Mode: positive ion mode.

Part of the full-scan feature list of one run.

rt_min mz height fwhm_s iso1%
18.31 130.007 9.1e0 10 -
18.31 131.925 5.9e0 3 -
18.32 185.968 1.4e1 4 -
18.32 125.969 1.1e1 4 -
18.32 199.992 7.1e0 5 -
18.32 221.036 3.0e0 3 -
18.32 111.021 4.0e1 5 -
18.32 200.993 9.1e0 6 -
18.33 100.508 2.0e1 4 -
18.37 149.953 2.6e1 7 -
18.37 146.984 6.6e0 4 -
18.37 111.024 3.5e1 4 -
18.39 128.979 1.7e1 3 -
18.40 153.947 1.7e1 5 -
18.40 165.445 1.4e1 6 -
18.40 155.991 9.2e0 4 -
18.40 211.954 7.1e0 3 -
18.41 111.975 1.3e1 8 -
18.42 142.964 5.9e1 9 -
18.42 156.978 2.2e1 5 -
18.42 135.944 1.4e1 5 -
18.43 101.047 1.1e1 6 -
18.43 143.961 5.4e1 8 -
18.43 207.012 3.0e0 4 -
18.45 154.999 2.3e1 5 -
18.45 144.993 1.1e1 3 -
18.45 101.039 8.1e0 5 -
18.47 176.972 6.1e0 3 -
18.47 110.975 4.1e0 4 -
18.48 159.968 3.8e1 6 -
18.48 135.952 1.3e1 3 -
18.48 139.966 4.4e1 5 -
18.48 153.943 1.0e1 3 -
18.48 339.858 8.1e0 4 -
18.50 158.006 1.1e1 5 -
18.53 118.949 3.7e1 4 -
18.53 102.020 6.2e0 8 -
18.54 336.895 9.1e0 4 -
18.55 100.506 4.1e0 8 -
18.58 143.966 7.1e1 2 -
